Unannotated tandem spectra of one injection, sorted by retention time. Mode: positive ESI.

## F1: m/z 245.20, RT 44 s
57.0693:1.00

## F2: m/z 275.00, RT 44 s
172.8589:1.00

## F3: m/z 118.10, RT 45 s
55.9334:0.31
56.0506:0.05
56.9426:0.07
57.9339:0.10
57.9443:0.03
58.0654:0.80
58.9412:0.03
59.0734:0.27
71.9291:0.49
72.9371:1.00
89.9393:0.32
98.9592:0.05
99.9675:0.11

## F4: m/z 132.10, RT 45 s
55.9347:0.08
62.9278:0.04
67.9352:0.03
71.9286:0.03
72.9344:0.15
73.9366:0.04
89.9393:0.03
90.9024:1.00
113.9527:0.03

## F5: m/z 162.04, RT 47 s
53.9348:0.03
57.9285:0.08
57.9363:0.13
58.9344:0.04
58.9418:0.05
70.0697:0.14
73.0283:1.00
76.9554:0.12
98.9598:0.27
99.9682:0.17
116.0634:0.05
116.0726:0.40
126.9675:0.08
127.9808:0.11
133.9124:0.11

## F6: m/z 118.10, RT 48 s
55.9340:0.28
56.9414:0.04
57.9316:0.04
58.0644:0.85
59.0715:0.18
71.9282:0.41
72.9365:1.00
89.9405:0.25

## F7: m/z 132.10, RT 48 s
55.9339:0.10
56.9350:0.04
62.9297:0.05
71.9296:0.05
72.9349:0.21
73.9358:0.08
73.9454:0.03
89.9386:0.08
90.9031:1.00
90.9392:0.12
113.9611:0.05

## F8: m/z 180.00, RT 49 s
108.0811:1.00

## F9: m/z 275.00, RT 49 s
200.8548:1.00

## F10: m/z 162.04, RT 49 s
57.9323:0.13
58.9415:0.05
70.0632:0.11
72.9378:0.05
73.0291:1.00
88.0763:0.06
98.9614:0.04
98.9705:0.06
99.9672:0.12
116.0660:0.19
116.0776:0.11
120.9527:0.09

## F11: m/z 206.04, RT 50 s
187.9569:1.00

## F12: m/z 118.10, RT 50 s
55.9342:0.28
56.9404:0.02
58.0648:0.82
58.9434:0.03
58.9536:0.03
59.0728:0.23
59.9274:0.04
71.9287:0.28
72.9359:1.00
76.9290:0.04
89.9389:0.24

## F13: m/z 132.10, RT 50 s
55.9337:0.14
62.9284:0.02
71.9301:0.04
72.9369:0.15
73.9385:0.08
89.9403:0.10
90.9026:1.00
90.9383:0.04
113.9558:0.05

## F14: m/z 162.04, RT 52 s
55.9350:0.03
57.9372:0.19
69.9790:0.05
70.0673:0.11
73.0280:1.00
82.0143:0.44
98.9646:0.26
99.9672:0.02
102.9414:0.06
102.9515:0.12
116.0712:0.41
120.9534:0.20
130.9513:0.20
134.0664:0.09
143.9635:0.08
144.0631:0.07
148.9537:0.05

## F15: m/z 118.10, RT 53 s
55.9337:0.23
56.0507:0.06
58.0646:1.00
58.9533:0.20
59.0735:0.36
71.9291:0.22
72.9369:0.94
89.9404:0.20

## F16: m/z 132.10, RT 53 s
55.9335:0.04
62.9294:0.06
71.9291:0.08
72.9347:0.27
73.9376:0.09
89.9402:0.11
90.9028:1.00
90.9377:0.06
102.9551:0.03
113.9531:0.04

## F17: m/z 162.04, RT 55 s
57.9332:0.04
69.9790:0.09
70.0645:0.04
73.0291:1.00
82.0102:0.05
82.0166:0.20
84.0804:0.18
85.0823:0.07
91.0554:0.07
98.9587:0.05
102.9412:0.30
116.0687:0.41
120.9506:0.08
120.9591:0.03
148.9609:0.06

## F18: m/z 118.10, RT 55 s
55.9313:0.13
55.9388:0.12
57.9341:0.10
58.0648:1.00
58.9514:0.18
59.0715:0.15
70.0639:0.06
71.9309:0.34
72.9357:0.65
89.9386:0.29
99.9695:0.04

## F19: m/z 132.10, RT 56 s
56.9362:0.13
70.0627:0.07
72.9349:1.00
73.9377:0.58
89.9380:0.33
90.9039:0.16
90.9379:0.32
132.0990:0.14

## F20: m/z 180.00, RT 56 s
180.0702:1.00

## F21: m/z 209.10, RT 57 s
209.0801:1.00

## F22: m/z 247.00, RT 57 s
246.9304:0.15
246.9526:0.38
247.0320:0.54
247.0893:0.91
247.1298:1.00
247.1678:0.30
247.1933:0.08

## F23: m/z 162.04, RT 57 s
69.9865:0.22
70.0673:0.24
73.0272:0.28
73.0317:0.33
84.0786:0.36
85.0837:1.00
131.0908:0.52

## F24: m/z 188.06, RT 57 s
72.0821:1.00

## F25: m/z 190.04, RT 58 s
85.0902:1.00

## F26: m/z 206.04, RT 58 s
206.0917:1.00

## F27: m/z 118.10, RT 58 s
58.0658:0.89
58.0700:0.54
59.0728:0.18
72.9373:1.00

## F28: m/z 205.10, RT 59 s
90.9785:1.00

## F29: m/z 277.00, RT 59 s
277.1168:0.60
277.1648:1.00
277.1730:0.30

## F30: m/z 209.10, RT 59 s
209.1129:1.00

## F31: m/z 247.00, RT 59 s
179.0681:1.00

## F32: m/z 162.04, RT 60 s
84.0785:0.45
85.0815:1.00
131.0909:0.93

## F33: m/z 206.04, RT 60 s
206.0914:1.00

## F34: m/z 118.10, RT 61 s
58.0648:0.99
59.0737:1.00

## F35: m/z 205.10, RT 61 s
90.9767:1.00

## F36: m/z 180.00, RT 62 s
120.0064:1.00

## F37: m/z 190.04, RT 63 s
84.0801:1.00

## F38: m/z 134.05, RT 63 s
134.0170:1.00

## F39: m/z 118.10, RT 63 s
57.8917:0.03
58.0648:1.00
59.0725:0.27

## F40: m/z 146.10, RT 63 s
72.0800:1.00

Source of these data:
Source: Mus musculus
MS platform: ABI Sciex 5600 TripleTOF
Preparation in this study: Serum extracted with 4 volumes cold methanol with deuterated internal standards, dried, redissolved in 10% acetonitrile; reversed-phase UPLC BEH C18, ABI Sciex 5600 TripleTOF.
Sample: genotype: Ahr knockout (Ahr-/-); material: serum; treatment: none (chow diet); chromatography: Reversed phase; ACQUITY UPLC BEH C18 (100 x 2.1mm,1.7um)
Title: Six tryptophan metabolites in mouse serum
